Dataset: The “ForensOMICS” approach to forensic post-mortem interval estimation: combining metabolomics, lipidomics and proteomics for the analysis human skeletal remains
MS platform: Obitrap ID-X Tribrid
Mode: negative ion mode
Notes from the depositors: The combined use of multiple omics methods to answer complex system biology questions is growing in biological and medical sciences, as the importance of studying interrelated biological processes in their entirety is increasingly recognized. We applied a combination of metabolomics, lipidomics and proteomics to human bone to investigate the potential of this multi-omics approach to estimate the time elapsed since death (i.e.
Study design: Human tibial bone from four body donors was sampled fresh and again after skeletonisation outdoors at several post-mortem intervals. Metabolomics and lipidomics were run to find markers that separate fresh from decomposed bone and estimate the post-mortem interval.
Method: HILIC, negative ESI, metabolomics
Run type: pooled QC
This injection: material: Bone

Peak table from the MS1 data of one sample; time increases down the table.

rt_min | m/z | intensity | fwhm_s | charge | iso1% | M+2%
1.80 | 496.275 | 4.8e4 | 6 | - | - | -
1.80 | 387.235 | 4.5e4 | 6 | - | - | -
1.81 | 421.181 | 1.2e5 | 6 | - | - | -
1.81 | 397.243 | 1.0e5 | 4 | - | - | -
1.81 | 669.381 | 9.8e4 | 8 | - | - | -
1.81 | 415.254 | 9.7e4 | 8 | - | - | -
1.81 | 651.103 | 9.2e4 | 6 | - | - | -
1.81 | 565.332 | 8.3e4 | 11 | - | - | -
1.81 | 442.265 | 8.2e4 | 8 | - | - | -
1.81 | 489.168 | 7.6e4 | 5 | - | - | -
1.81 | 452.249 | 7.3e4 | 7 | - | - | -
1.81 | 719.148 | 6.2e4 | 5 | - | - | -
1.81 | 495.292 | 6.1e4 | 6 | - | - | -
1.81 | 523.087 | 5.8e4 | 8 | - | - | -
1.81 | 665.119 | 5.3e4 | 9 | - | - | -
1.81 | 499.236 | 5.3e4 | 8 | - | - | -
1.81 | 356.279 | 5.3e4 | 8 | - | - | -
1.81 | 582.320 | 5.2e4 | 8 | - | - | -
1.81 | 482.260 | 5.2e4 | 6 | - | - | -
1.81 | 457.242 | 5.1e4 | 10 | - | - | -
1.81 | 585.323 | 4.5e4 | 5 | - | - | -
1.82 | 515.129 | 2.3e5 | 6 | 1 | 28 | -
1.82 | 484.869 | 1.6e5 | 8 | - | - | -
1.82 | 501.113 | 9.5e4 | 6 | - | - | -
1.82 | 395.228 | 8.5e4 | 8 | - | - | -
1.82 | 513.267 | 6.6e4 | 15 | - | - | -
1.82 | 756.817 | 6.5e4 | 8 | - | - | -
1.82 | 533.198 | 6.2e4 | 8 | - | - | -
1.82 | 567.351 | 5.9e4 | 12 | - | - | -
1.82 | 546.271 | 5.6e4 | 9 | - | - | -
1.82 | 403.208 | 5.1e4 | 11 | - | - | -
1.82 | 377.159 | 4.7e4 | 9 | - | - | -
1.82 | 514.891 | 4.4e4 | 5 | - | - | -
1.83 | 361.237 | 2.2e5 | 18 | 1 | 27 | -
1.83 | 552.856 | 1.8e5 | 8 | - | - | -
1.83 | 383.240 | 1.7e5 | 9 | - | - | -
1.83 | 440.996 | 1.6e5 | 4 | - | - | -
1.83 | 583.116 | 1.6e5 | 5 | - | - | -
1.83 | 620.843 | 1.6e5 | 8 | - | - | -
1.83 | 383.228 | 1.4e5 | 8 | - | - | -
1.83 | 583.171 | 1.3e5 | 7 | - | - | -
1.83 | 433.126 | 1.2e5 | 6 | - | - | -
1.83 | 499.373 | 1.1e5 | 8 | - | - | -
1.83 | 427.254 | 1.1e5 | 7 | - | - | -
1.83 | 592.275 | 1.0e5 | 9 | - | - | -
1.83 | 610.356 | 1.0e5 | 11 | - | - | -
1.83 | 427.305 | 1.0e5 | 12 | - | - | -
1.83 | 369.249 | 9.5e4 | 8 | - | - | -
1.83 | 623.397 | 9.1e4 | 5 | - | - | -
1.83 | 463.116 | 9.1e4 | 5 | - | - | -
1.83 | 599.090 | 8.9e4 | 5 | - | - | -
1.83 | 553.264 | 8.7e4 | 6 | - | - | -
1.83 | 443.285 | 8.4e4 | 7 | - | - | -
1.83 | 645.380 | 8.2e4 | 7 | - | - | -
1.83 | 537.302 | 7.9e4 | 9 | - | - | -
1.83 | 481.240 | 7.9e4 | 13 | - | - | -
1.83 | 451.021 | 7.7e4 | 12 | - | - | -
1.83 | 651.159 | 7.5e4 | 6 | - | - | -
1.83 | 568.307 | 7.4e4 | 9 | - | - | -
1.83 | 480.279 | 7.2e4 | 12 | - | - | -
1.83 | 552.312 | 7.0e4 | 10 | - | - | -
1.83 | 395.204 | 6.6e4 | 9 | - | - | -
1.83 | 374.253 | 6.5e4 | 9 | - | - | -
1.83 | 611.395 | 6.4e4 | 8 | - | - | -
1.83 | 483.124 | 5.9e4 | 4 | - | - | -
1.83 | 459.258 | 5.9e4 | 8 | - | - | -
1.83 | 489.213 | 5.8e4 | 5 | - | - | -
1.83 | 425.236 | 5.4e4 | 11 | - | - | -
1.83 | 396.310 | 5.4e4 | 6 | - | - | -
1.83 | 719.090 | 5.2e4 | 4 | - | - | -
1.83 | 757.582 | 5.1e4 | 9 | - | - | -
1.83 | 405.224 | 5.1e4 | 5 | - | - | -
1.83 | 481.145 | 4.8e4 | 6 | - | - | -
1.83 | 553.369 | 4.7e4 | 11 | - | - | -
1.83 | 373.221 | 4.5e4 | 14 | - | - | -
1.84 | 461.157 | 2.4e5 | 10 | - | - | -
1.84 | 397.224 | 2.3e5 | 9 | - | - | -
1.84 | 405.185 | 1.3e5 | 6 | - | - | -
1.84 | 395.128 | 1.3e5 | 6 | - | - | -
1.84 | 463.170 | 1.2e5 | 8 | - | - | -
1.84 | 487.001 | 1.0e5 | 7 | - | - | -
1.84 | 597.131 | 1.0e5 | 8 | - | - | -
1.84 | 607.403 | 8.8e4 | 6 | - | - | -
1.84 | 605.388 | 7.5e4 | 8 | - | - | -
1.84 | 378.916 | 7.2e4 | 8 | - | - | -
1.84 | 787.111 | 6.9e4 | 6 | - | - | -
1.84 | 697.423 | 6.6e4 | 8 | - | - | -
1.84 | 446.904 | 5.7e4 | 8 | - | - | -
1.84 | 573.417 | 5.6e4 | 7 | - | - | -
1.85 | 585.186 | 1.7e5 | 4 | - | - | -
1.85 | 358.992 | 1.4e5 | 9 | - | - | -
1.85 | 463.325 | 1.1e5 | 11 | - | - | -
1.85 | 625.412 | 1.0e5 | 8 | - | - | -
1.85 | 771.137 | 1.0e5 | 8 | - | - | -
1.85 | 588.434 | 1.0e5 | 10 | - | - | -
1.85 | 599.145 | 8.7e4 | 4 | - | - | -
1.85 | 559.022 | 8.7e4 | 9 | - | - | -
1.85 | 531.103 | 8.5e4 | 5 | - | - | -
1.85 | 554.380 | 8.1e4 | 8 | - | - | -
1.85 | 472.311 | 7.9e4 | 7 | - | - | -
1.85 | 473.172 | 7.9e4 | 9 | - | - | -
1.85 | 425.274 | 7.2e4 | 6 | - | - | -
1.85 | 500.307 | 7.1e4 | 11 | - | - | -
1.85 | 599.450 | 7.0e4 | 5 | - | - | -
1.85 | 412.255 | 6.8e4 | 10 | - | - | -
1.85 | 604.427 | 6.8e4 | 6 | - | - | -
1.85 | 420.049 | 6.0e4 | 15 | - | - | -
1.85 | 463.056 | 5.7e4 | 6 | - | - | -
1.85 | 407.203 | 5.6e4 | 11 | - | - | -
1.85 | 549.199 | 5.4e4 | 6 | - | - | -
1.85 | 735.120 | 5.1e4 | 5 | - | - | -
1.85 | 423.221 | 5.1e4 | 6 | - | - | -
1.85 | 470.296 | 4.9e4 | 8 | - | - | -
1.85 | 613.320 | 4.5e4 | 5 | - | - | -
1.85 | 379.187 | 2.5e5 | 10 | - | - | -
1.85 | 429.185 | 2.3e5 | 6 | 1 | 28 | -
1.85 | 501.204 | 2.1e5 | 5 | - | - | -
1.85 | 447.175 | 1.8e5 | 9 | 1 | 34 | -
1.85 | 635.163 | 1.8e5 | 7 | - | - | -
1.85 | 377.002 | 1.6e5 | 8 | - | - | -
1.85 | 529.144 | 1.4e5 | 9 | 1 | 25 | -
1.85 | 423.007 | 1.3e5 | 9 | 1 | 38 | -
1.85 | 449.191 | 1.2e5 | 13 | - | - | -
1.85 | 630.441 | 1.1e5 | 8 | - | - | -
1.85 | 653.174 | 1.0e5 | 5 | - | - | -
1.85 | 688.830 | 9.6e4 | 7 | - | - | -
1.85 | 531.157 | 9.3e4 | 7 | - | - | -
1.85 | 453.924 | 9.2e4 | 8 | - | - | -
1.85 | 653.497 | 9.0e4 | 11 | - | - | -
1.85 | 451.228 | 8.9e4 | 8 | - | - | -
1.85 | 583.455 | 8.7e4 | 6 | - | - | -
1.85 | 737.136 | 8.6e4 | 8 | - | - | -
1.85 | 671.414 | 8.6e4 | 9 | - | - | -
1.85 | 388.218 | 8.5e4 | 6 | - | - | -
1.85 | 645.433 | 8.0e4 | 8 | - | - | -
1.85 | 839.123 | 8.0e4 | 8 | - | - | -
1.85 | 437.059 | 7.7e4 | 7 | - | - | -
1.85 | 497.172 | 7.4e4 | 4 | - | - | -
1.85 | 705.164 | 7.2e4 | 5 | - | - | -
1.85 | 629.384 | 7.1e4 | 7 | - | - | -
1.85 | 445.045 | 6.8e4 | 6 | - | - | -
1.85 | 371.228 | 6.8e4 | 7 | - | - | -
1.85 | 669.147 | 6.8e4 | 6 | - | - | -
1.85 | 539.356 | 6.4e4 | 20 | - | - | -
1.85 | 382.243 | 6.3e4 | 11 | - | - | -
1.85 | 473.274 | 6.0e4 | 15 | - | - | -
1.85 | 667.131 | 5.7e4 | 6 | - | - | -
1.85 | 429.247 | 5.1e4 | 8 | - | - | -
1.85 | 413.289 | 5.1e4 | 11 | - | - | -
1.85 | 633.147 | 4.9e4 | 5 | - | - | -
1.85 | 414.234 | 4.9e4 | 4 | - | - | -
1.85 | 469.897 | 4.8e4 | 5 | - | - | -
1.85 | 591.337 | 4.7e4 | 3 | - | - | -
1.86 | 465.185 | 1.7e5 | 5 | - | - | -
1.86 | 515.162 | 1.7e5 | 7 | 1 | 30 | -
1.86 | 703.150 | 1.5e5 | 8 | - | - | -
1.86 | 583.149 | 1.3e5 | 8 | - | - | -
1.86 | 387.214 | 1.2e5 | 18 | - | - | -
1.86 | 637.178 | 1.1e5 | 3 | - | - | -
1.86 | 536.367 | 9.8e4 | 9 | - | - | -
1.86 | 517.178 | 9.8e4 | 5 | - | - | -
1.86 | 611.428 | 9.1e4 | 9 | - | - | -
1.86 | 683.444 | 8.0e4 | 4 | - | - | -
1.86 | 443.249 | 8.0e4 | 8 | - | - | -
1.86 | 407.221 | 7.9e4 | 6 | - | - | -
1.86 | 387.259 | 7.5e4 | 8 | - | - | -
1.86 | 385.242 | 6.9e4 | 7 | - | - | -
1.86 | 365.268 | 6.7e4 | 11 | - | - | -
1.86 | 453.320 | 6.3e4 | 12 | - | - | -
1.86 | 585.164 | 5.5e4 | 12 | - | - | -
1.86 | 434.989 | 5.3e4 | 9 | - | - | -
1.86 | 377.171 | 5.1e4 | 4 | - | - | -
1.86 | 583.344 | 5.0e4 | 10 | - | - | -
1.87 | 632.457 | 1.8e5 | 12 | - | - | -
1.87 | 647.448 | 1.7e5 | 9 | 1 | 54 | -
1.87 | 395.182 | 1.6e5 | 8 | - | - | -
1.87 | 569.190 | 1.2e5 | 6 | - | - | -
1.87 | 533.172 | 1.0e5 | 6 | - | - | -
1.87 | 651.136 | 9.4e4 | 8 | - | - | -
1.87 | 416.881 | 9.1e4 | 8 | 3 | 58 | -
1.87 | 627.424 | 7.9e4 | 5 | - | - | -
1.87 | 635.469 | 7.2e4 | 5 | - | - | -
1.87 | 563.430 | 7.2e4 | 11 | - | - | -
1.87 | 624.404 | 6.8e4 | 6 | - | - | -
1.87 | 493.317 | 6.8e4 | 11 | - | - | -
1.87 | 376.249 | 6.7e4 | 8 | - | - | -
1.87 | 510.986 | 5.6e4 | 18 | - | - | -
1.88 | 629.438 | 2.3e5 | 9 | - | - | -
1.88 | 363.233 | 1.4e5 | 9 | - | - | -
1.88 | 373.091 | 1.1e5 | 11 | - | - | -
1.88 | 614.446 | 9.2e4 | 11 | - | - | -
1.88 | 681.428 | 8.3e4 | 6 | - | - | -
1.88 | 380.191 | 8.2e4 | 18 | - | - | -
1.88 | 383.296 | 7.5e4 | 6 | - | - | -
1.88 | 601.160 | 7.4e4 | 10 | - | - | -
1.88 | 719.122 | 7.4e4 | 8 | - | - | -
1.89 | 670.412 | 2.0e5 | 8 | - | - | -
1.89 | 603.425 | 1.3e5 | 11 | - | - | -
1.89 | 361.165 | 1.3e5 | 11 | - | - | -
1.89 | 400.094 | 1.3e5 | 9 | - | - | -
1.89 | 535.363 | 9.3e4 | 15 | - | - | -
1.89 | 573.329 | 8.3e4 | 5 | - | - | -
1.89 | 655.512 | 8.0e4 | 6 | - | - | -
1.89 | 465.320 | 7.8e4 | 20 | - | - | -
1.89 | 434.010 | 6.7e4 | 12 | - | - | -
1.89 | 613.106 | 6.6e4 | 7 | - | - | -
1.89 | 559.431 | 6.4e4 | 4 | - | - | -
1.89 | 409.235 | 6.3e4 | 6 | - | - | -
1.89 | 773.152 | 5.5e4 | 4 | - | - | -
1.89 | 609.415 | 5.4e4 | 5 | - | - | -
1.89 | 994.100 | 5.2e4 | 3 | - | - | -
1.89 | 509.008 | 4.7e4 | 10 | - | - | -
1.89 | 435.007 | 4.5e4 | 9 | - | - | -
1.89 | 441.320 | 4.3e4 | 6 | - | - | -
1.89 | 855.099 | 4.3e4 | 3 | - | - | -
1.90 | 594.363 | 1.1e5 | 10 | - | - | -
1.90 | 643.493 | 9.5e4 | 12 | - | - | -
1.91 | 441.250 | 1.5e5 | 11 | - | - | -
1.91 | 395.242 | 1.3e5 | 5 | - | - | -
1.91 | 643.398 | 1.1e5 | 8 | - | - | -
1.91 | 409.144 | 1.1e5 | 10 | - | - | -
1.91 | 529.302 | 8.5e4 | 12 | - | - | -
1.91 | 658.461 | 4.5e4 | 5 | - | - | -
1.91 | 537.075 | 4.3e4 | 2 | - | - | -
1.92 | 511.078 | 2.5e5 | 5 | - | - | -
1.92 | 481.363 | 2.2e5 | 6 | - | - | -
1.92 | 613.443 | 2.1e5 | 11 | - | - | -
1.92 | 621.417 | 1.5e5 | 5 | - | - | -
1.92 | 587.430 | 1.5e5 | 10 | - | - | -
1.92 | 627.502 | 1.3e5 | 6 | 1 | 38 | -
1.92 | 359.186 | 1.2e5 | 12 | - | - | -
1.92 | 619.401 | 1.2e5 | 6 | - | - | -
1.92 | 565.445 | 1.0e5 | 8 | 1 | 39 | -
1.92 | 493.068 | 8.1e4 | 12 | - | - | -
1.92 | 567.461 | 7.4e4 | 11 | - | - | -
1.92 | 444.331 | 6.9e4 | 6 | - | - | -
1.92 | 673.355 | 6.3e4 | 3 | - | - | -
1.92 | 545.119 | 6.3e4 | 8 | - | - | -
1.92 | 640.432 | 5.7e4 | 5 | - | - | -
1.92 | 662.414 | 5.2e4 | 7 | - | - | -
1.92 | 585.417 | 5.0e4 | 6 | - | - | -
1.92 | 638.415 | 4.8e4 | 5 | - | - | -
1.92 | 413.229 | 4.5e4 | 7 | - | - | -
1.93 | 741.586 | 1.2e5 | 13 | 1 | 59 | -
1.93 | 527.269 | 7.0e4 | 7 | - | - | -
1.93 | 739.571 | 6.8e4 | 10 | - | - | -
1.93 | 523.060 | 6.4e4 | 7 | - | - | -
1.93 | 651.374 | 5.7e4 | 5 | - | - | -
1.93 | 595.340 | 5.1e4 | 4 | - | - | -
1.93 | 386.235 | 4.6e4 | 4 | - | - | -
1.93 | 361.062 | 4.4e4 | 6 | - | - | -
1.94 | 698.444 | 2.0e5 | 5 | 1 | 65 | -
1.94 | 677.410 | 8.7e4 | 7 | 1 | 58 | -
1.94 | 652.437 | 8.4e4 | 5 | - | - | -
1.94 | 513.076 | 8.1e4 | 5 | - | - | -
1.94 | 353.268 | 5.0e4 | 13 | - | - | -
1.94 | 646.418 | 4.7e4 | 5 | - | - | -
1.95 | 512.079 | 1.0e5 | 6 | - | - | -
1.95 | 393.299 | 8.9e4 | 12 | - | - | -
1.95 | 661.409 | 8.4e4 | 10 | - | - | -
1.95 | 432.331 | 7.9e4 | 6 | - | - | -
1.95 | 556.398 | 7.5e4 | 6 | - | - | -
1.95 | 435.080 | 7.3e4 | 5 | - | - | -
1.95 | 1007.648 | 6.3e4 | 5 | 1 | 56 | -
1.95 | 622.466 | 5.8e4 | 14 | - | - | -
1.95 | 482.366 | 5.7e4 | 6 | - | - | -
1.95 | 498.353 | 5.2e4 | 5 | - | - | -
1.96 | 433.010 | 2.5e5 | 11 | - | - | -
1.96 | 381.203 | 1.9e5 | 10 | - | - | -
1.96 | 449.060 | 1.9e5 | 8 | 1 | 31 | -
1.96 | 387.285 | 1.8e5 | 6 | 1 | 20 | -
1.96 | 375.023 | 1.4e5 | 13 | - | - | -
1.96 | 389.075 | 1.2e5 | 5 | - | - | -
1.96 | 639.427 | 1.2e5 | 6 | - | - | -
1.96 | 612.374 | 1.0e5 | 7 | 1 | 39 | -
1.96 | 633.417 | 1.0e5 | 5 | - | - | -
1.96 | 596.378 | 9.4e4 | 6 | - | - | -
1.96 | 467.336 | 9.2e4 | 20 | - | - | -
1.96 | 657.416 | 8.5e4 | 6 | - | - | -
1.96 | 446.310 | 8.3e4 | 12 | - | - | -
1.96 | 638.451 | 8.1e4 | 5 | - | - | -
1.96 | 381.299 | 7.7e4 | 12 | - | - | -
1.96 | 556.993 | 7.7e4 | 8 | - | - | -
1.96 | 405.088 | 7.4e4 | 7 | - | - | -
1.96 | 599.433 | 7.1e4 | 4 | - | - | -
1.96 | 665.389 | 6.6e4 | 4 | - | - | -
1.96 | 409.294 | 6.6e4 | 6 | - | - | -
1.96 | 866.495 | 6.6e4 | 6 | - | - | -
1.96 | 393.136 | 6.5e4 | 9 | - | - | -
1.96 | 717.550 | 6.0e4 | 6 | - | - | -
1.96 | 557.402 | 5.7e4 | 2 | - | - | -
1.96 | 410.326 | 5.7e4 | 19 | - | - | -
1.96 | 551.357 | 5.6e4 | 8 | - | - | -
1.96 | 358.012 | 4.8e4 | 5 | - | - | -
1.97 | 430.315 | 2.1e5 | 8 | - | - | -
1.97 | 645.415 | 7.7e4 | 9 | - | - | -
1.97 | 647.426 | 7.5e4 | 5 | - | - | -
1.97 | 423.160 | 6.7e4 | 5 | - | - | -
1.97 | 475.173 | 6.5e4 | 6 | - | - | -
1.97 | 597.079 | 5.5e4 | 6 | - | - | -
1.98 | 619.459 | 2.0e5 | 5 | 1 | 42 | -
1.98 | 507.029 | 2.0e5 | 15 | 1 | 48 | -
1.98 | 439.352 | 1.5e5 | 8 | 1 | 36 | -
1.98 | 421.028 | 1.5e5 | 7 | 1 | 31 | -
1.98 | 543.319 | 1.1e5 | 6 | - | - | -
1.98 | 844.515 | 6.1e4 | 7 | - | - | -
1.98 | 553.330 | 4.9e4 | 3 | - | - | -
1.98 | 660.434 | 4.5e4 | 3 | - | - | -
1.99 | 499.292 | 2.0e5 | 6 | - | - | -
1.99 | 397.167 | 1.7e5 | 8 | - | - | -
1.99 | 635.433 | 1.4e5 | 4 | 1 | 52 | -
1.99 | 373.201 | 1.3e5 | 9 | - | - | -
1.99 | 601.449 | 1.2e5 | 6 | - | - | -
1.99 | 759.597 | 1.2e5 | 6 | 1 | 68 | -
1.99 | 743.602 | 1.2e5 | 6 | 1 | 56 | -
1.99 | 428.300 | 1.1e5 | 9 | - | - | -
1.99 | 754.449 | 1.1e5 | 7 | - | - | -
1.99 | 587.345 | 1.1e5 | 6 | - | - | -
1.99 | 395.151 | 1.0e5 | 13 | 1 | 33 | -
1.99 | 413.162 | 9.7e4 | 7 | - | - | -
1.99 | 865.480 | 8.2e4 | 6 | - | - | -
1.99 | 631.371 | 7.4e4 | 8 | - | - | -
1.99 | 445.293 | 7.3e4 | 5 | - | - | -
1.99 | 785.550 | 7.1e4 | 6 | - | - | -
1.99 | 542.421 | 6.6e4 | 6 | - | - | -
1.99 | 540.404 | 6.2e4 | 5 | - | - | -
1.99 | 359.242 | 5.8e4 | 11 | - | - | -
1.99 | 634.420 | 5.4e4 | 5 | - | - | -
1.99 | 1142.690 | 5.4e4 | 5 | - | - | -
1.99 | 480.995 | 5.4e4 | 7 | - | - | -
1.99 | 953.698 | 5.2e4 | 2 | - | - | -
1.99 | 644.497 | 4.7e4 | 11 | - | - | -
1.99 | 751.574 | 4.6e4 | 5 | - | - | -
1.99 | 456.341 | 4.4e4 | 5 | - | - | -
2.00 | 497.026 | 2.3e5 | 9 | 1 | 41 | 30
2.00 | 363.252 | 2.2e5 | 15 | - | - | -
2.00 | 661.446 | 2.0e5 | 6 | 1 | 33 | -
2.00 | 637.447 | 1.7e5 | 3 | - | - | -
2.00 | 603.464 | 1.5e5 | 5 | 1 | 48 | -
2.00 | 675.426 | 1.5e5 | 3 | 1 | 36 | -
2.00 | 597.435 | 1.4e5 | 11 | 1 | 34 | -
2.00 | 498.287 | 1.3e5 | 6 | - | - | -
2.00 | 685.460 | 1.2e5 | 8 | 1 | 47 | -
2.00 | 671.472 | 1.2e5 | 6 | 1 | 53 | -
2.00 | 701.456 | 1.2e5 | 7 | - | - | -
2.00 | 624.482 | 1.1e5 | 8 | - | - | -
2.00 | 357.012 | 1.0e5 | 15 | - | - | -
2.00 | 452.276 | 9.2e4 | 5 | - | - | -
2.00 | 665.437 | 9.1e4 | 4 | - | - | -
2.00 | 539.092 | 8.4e4 | 7 | - | - | -
2.00 | 417.208 | 6.9e4 | 5 | - | - | -
2.00 | 955.713 | 6.5e4 | 5 | - | - | -
2.00 | 558.410 | 6.0e4 | 6 | - | - | -
2.00 | 799.523 | 5.9e4 | 5 | - | - | -
2.00 | 679.406 | 5.8e4 | 4 | - | - | -
2.00 | 585.006 | 5.1e4 | 3 | 3 | 158 | -
2.00 | 650.497 | 4.8e4 | 3 | - | - | -
2.00 | 642.477 | 4.5e4 | 4 | - | - | -
2.01 | 703.471 | 1.9e5 | 7 | 1 | 53 | -
2.01 | 431.263 | 1.3e5 | 8 | - | - | -
2.01 | 412.305 | 1.1e5 | 9 | - | - | -
2.01 | 810.532 | 9.5e4 | 8 | - | - | -
2.01 | 659.431 | 7.7e4 | 6 | - | - | -
2.01 | 708.443 | 7.5e4 | 6 | - | - | -
2.01 | 719.446 | 6.6e4 | 6 | - | - | -
2.01 | 771.458 | 6.5e4 | 6 | - | - | -
2.01 | 717.452 | 5.8e4 | 5 | - | - | -
2.01 | 413.252 | 5.1e4 | 9 | - | - | -
2.01 | 471.265 | 5.1e4 | 4 | - | - | -
2.01 | 834.483 | 4.8e4 | 9 | - | - | -
2.01 | 800.502 | 4.7e4 | 5 | - | - | -
2.02 | 651.459 | 1.5e5 | 5 | 1 | 34 | -
2.02 | 755.461 | 1.1e5 | 7 | 1 | 42 | -
2.02 | 431.318 | 1.0e5 | 6 | - | - | -
2.02 | 621.435 | 8.7e4 | 8 | - | - | -
2.02 | 398.214 | 7.5e4 | 6 | - | - | -
2.02 | 709.448 | 6.0e4 | 5 | - | - | -
2.02 | 729.434 | 5.9e4 | 5 | - | - | -
2.02 | 456.270 | 5.7e4 | 6 | - | - | -
2.02 | 437.325 | 4.9e4 | 12 | - | - | -
2.02 | 537.270 | 4.8e4 | 5 | - | - | -
2.03 | 415.268 | 2.2e5 | 7 | - | - | -
2.03 | 541.420 | 1.0e5 | 6 | - | - | -
2.03 | 957.727 | 8.5e4 | 7 | - | - | -
2.03 | 525.377 | 5.0e4 | 8 | - | - | -
2.04 | 606.483 | 1.5e5 | 7 | 1 | 22 | -
2.04 | 482.292 | 8.8e4 | 7 | - | - | -
2.04 | 939.719 | 7.2e4 | 6 | - | - | -
2.04 | 661.502 | 7.0e4 | 6 | - | - | -
2.04 | 659.486 | 5.6e4 | 7 | - | - | -
2.04 | 796.517 | 5.5e4 | 7 | - | - | -
2.04 | 491.264 | 5.1e4 | 5 | - | - | -
2.04 | 567.085 | 5.0e4 | 4 | - | - | -
2.04 | 602.086 | 5.0e4 | 4 | - | - | -
2.04 | 398.169 | 4.6e4 | 9 | - | - | -
2.05 | 509.099 | 1.7e5 | 5 | 1 | 45 | 27
2.05 | 445.083 | 1.3e5 | 6 | 1 | 48 | -
2.05 | 463.093 | 1.3e5 | 5 | 1 | 36 | -
2.05 | 447.309 | 1.1e5 | 10 | - | - | -
2.05 | 478.292 | 8.5e4 | 5 | - | - | -
